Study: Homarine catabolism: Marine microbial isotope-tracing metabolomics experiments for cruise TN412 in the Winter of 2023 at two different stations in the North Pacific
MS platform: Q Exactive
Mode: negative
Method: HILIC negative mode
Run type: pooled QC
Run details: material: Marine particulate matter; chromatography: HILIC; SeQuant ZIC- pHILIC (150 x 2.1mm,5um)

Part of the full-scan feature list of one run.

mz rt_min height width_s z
265.910 14.57 5.1e4 25 -
206.937 14.57 4.2e4 24 -
214.933 14.59 6.3e4 67 -
286.889 14.59 4.3e4 22 -
280.906 14.60 1.0e5 96 -
248.922 14.60 6.4e4 7 -
133.984 14.60 4.7e4 42 -
101.035 14.60 4.2e4 29 -
132.983 14.62 1.4e5 46 -
289.897 14.62 7.6e4 15 -
294.904 14.62 7.5e4 21 -
288.887 14.62 5.9e4 7 -
309.894 14.62 4.3e4 10 -
259.023 14.68 6.2e4 14 -
61.027 14.68 5.2e4 5 -
116.928 14.70 1.4e5 43 -
166.957 14.70 1.0e5 5 -
182.955 14.70 4.9e4 8 -
122.967 14.71 2.7e5 8 -
140.965 14.71 2.3e5 135 -
188.939 14.71 1.5e5 13 -
162.959 14.71 1.5e5 131 -
188.057 14.71 1.0e5 15 -
147.030 14.71 6.9e4 15 -
412.849 14.71 5.9e4 25 -
144.975 14.71 5.8e4 20 -
97.003 14.71 4.5e4 5 -
116.034 14.71 4.3e4 6 -
121.059 14.71 4.3e4 18 -
100.039 14.73 8.5e4 17 -
61.036 14.73 7.3e4 19 -
176.082 14.74 5.2e4 29 -
188.094 14.74 4.3e4 34 -
190.918 14.74 4.1e4 24 -
256.911 14.76 8.0e4 11 -
211.912 14.76 5.2e4 14 -
123.067 14.76 4.1e4 9 -
112.985 14.79 4.6e4 12 -
173.046 14.85 1.2e5 10 -
188.954 14.85 7.4e4 12 -
117.045 14.85 7.0e4 7 -
115.029 14.85 6.4e4 18 -
107.037 14.85 6.2e4 9 -
172.051 14.85 4.7e4 26 -
230.105 14.85 4.6e4 17 -
107.049 14.85 4.3e4 16 -
133.059 14.87 8.9e4 10 -
126.030 14.87 5.9e4 10 -
87.019 14.87 4.1e4 18 -
92.049 14.88 1.1e5 27 -
204.089 14.88 7.3e4 6 -
179.057 14.88 5.7e4 16 -
232.084 14.88 4.1e4 6 -
118.040 14.91 4.5e5 20 -
138.066 14.91 2.6e5 20 -
121.040 14.91 2.5e5 18 -
76.987 14.91 2.4e5 4 -
177.078 14.91 1.8e5 20 -
133.040 14.91 1.5e5 16 -
134.071 14.91 1.4e5 22 -
94.029 14.91 1.4e5 8 -
198.078 14.91 1.4e5 19 -
138.030 14.91 9.2e4 9 -
135.030 14.91 8.9e4 8 -
158.934 14.91 8.9e4 4 -
94.004 14.91 8.5e4 15 -
143.035 14.91 8.4e4 3 -
135.067 14.91 8.2e4 20 -
110.024 14.91 8.2e4 17 -
132.019 14.91 7.3e4 17 -
127.050 14.91 7.3e4 14 -
137.046 14.91 7.1e4 7 -
119.035 14.91 6.3e4 8 -
112.039 14.91 5.8e4 19 -
93.008 14.93 3.3e5 11 -
69.008 14.93 2.9e5 7 -
89.013 14.93 1.8e5 10 -
96.056 14.93 1.6e5 17 -
140.046 14.93 1.5e5 6 -
137.035 14.93 1.4e5 20 -
201.078 14.93 1.2e5 5 -
104.024 14.93 9.0e4 17 -
164.082 14.93 8.7e4 7 -
129.091 14.93 7.1e4 27 -
103.998 14.95 2.8e5 7 -
61.001 14.96 4.5e5 11 -
61.115 14.96 2.5e5 4 -
174.937 14.99 4.7e5 23 -
214.081 15.02 2.6e5 7 -
123.944 15.05 3.8e5 8 -
226.875 15.05 3.4e5 7 -
332.838 15.10 3.6e5 14 -
150.066 15.13 4.2e5 6 -
157.015 15.13 3.7e5 80 -
93.033 15.13 3.2e5 36 -
61.115 15.16 3.3e5 25 -
218.905 15.19 4.3e5 11 -
249.977 15.19 2.6e5 30 -
123.942 15.19 2.0e5 6 -
97.047 15.24 2.2e5 7 -
61.998 15.24 1.5e5 10 -
218.893 15.25 2.5e5 7 -
76.987 15.27 3.6e5 12 -
202.073 15.27 2.5e5 6 -
146.035 15.27 2.3e5 8 -
97.010 15.28 4.5e5 10 -
61.017 15.28 3.6e5 11 -
74.024 15.28 3.0e5 24 -
111.019 15.28 2.5e5 9 -
173.046 15.28 1.5e5 25 -
124.051 15.30 4.3e5 15 -
162.066 15.30 3.8e5 14 -
86.024 15.30 3.5e5 25 -
175.062 15.30 3.5e5 21 -
172.062 15.30 3.5e5 7 -
149.046 15.30 3.4e5 7 -
186.078 15.30 3.1e5 7 -
144.056 15.30 3.1e5 20 -
98.024 15.30 3.1e5 10 -
133.040 15.30 3.0e5 7 -
97.040 15.30 2.9e5 13 -
177.078 15.30 2.9e5 12 -
161.046 15.30 2.8e5 10 -
173.083 15.30 2.5e5 8 -
160.051 15.30 2.5e5 7 -
121.028 15.30 2.2e5 11 -
187.062 15.30 2.2e5 10 -
94.029 15.30 2.1e5 7 -
198.078 15.30 2.0e5 8 -
119.060 15.30 1.9e5 9 -
135.030 15.32 1.7e5 8 -
107.037 15.32 1.7e5 8 -
133.059 15.32 1.5e5 12 -
184.062 15.32 1.3e5 8 -
157.123 15.33 1.8e5 11 -
450.792 15.35 1.5e5 10 -
134.071 15.36 1.8e5 8 -
139.050 15.36 1.4e5 5 -
84.019 15.36 1.4e5 8 -
161.083 15.36 1.2e5 20 -
76.003 15.36 1.1e5 14 -
138.937 15.36 1.1e5 12 -
137.940 15.38 2.2e5 19 -
147.030 15.38 1.3e5 10 -
61.027 15.38 1.1e5 5 -
96.977 15.40 2.3e5 6 -
98.966 15.40 1.3e5 5 -
143.107 15.43 1.3e5 136 -
150.030 15.43 9.5e4 11 -
89.023 15.43 7.0e4 15 -
61.001 15.46 3.8e5 10 -
336.847 15.47 9.4e4 12 -
84.008 15.49 1.0e5 17 -
98.966 15.49 9.7e4 29 -
212.236 15.49 5.1e4 7 -
243.100 15.49 4.6e4 11 -
96.910 15.49 4.2e4 7 -
204.089 15.51 7.1e4 12 -
154.965 15.52 1.5e5 7 -
198.078 15.52 1.4e5 16 -
238.879 15.52 9.6e4 19 -
178.062 15.52 7.5e4 14 -
196.885 15.52 6.3e4 8 -
238.891 15.52 6.0e4 12 -
164.065 15.52 4.9e4 10 -
156.056 15.54 1.0e5 18 -
210.078 15.54 1.0e5 18 -
191.019 15.54 9.8e4 13 -
196.062 15.54 8.8e4 7 -
146.054 15.54 5.6e4 15 -
135.019 15.54 5.5e4 11 -
199.062 15.54 5.5e4 12 -
237.089 15.54 5.3e4 14 -
176.046 15.54 5.3e4 12 -
122.071 15.54 4.8e4 15 -
149.035 15.54 4.7e4 6 -
85.028 15.56 9.5e4 18 -
183.067 15.56 7.6e4 18 -
191.093 15.56 7.2e4 12 -
228.089 15.56 7.0e4 11 -
213.089 15.56 6.8e4 7 -
205.073 15.56 4.9e4 15 -
71.013 15.56 4.7e4 20 -
96.969 15.57 2.0e5 114 -
230.105 15.57 5.2e4 8 -
254.856 15.57 5.0e4 15 -
123.030 15.57 4.4e4 8 -
278.871 15.59 4.8e4 23 -
96.044 15.59 4.4e4 5 -
192.910 15.60 7.3e4 45 -
200.094 15.62 8.1e4 13 -
117.045 15.62 7.7e4 7 -
119.035 15.62 6.2e4 10 -
108.032 15.62 4.5e4 16 -
255.100 15.62 4.3e4 7 -
132.039 15.62 4.2e4 8 -
90.009 15.63 4.0e5 7 -
138.066 15.63 2.5e5 6 -
166.062 15.63 1.3e5 5 -
110.043 15.63 1.1e5 16 -
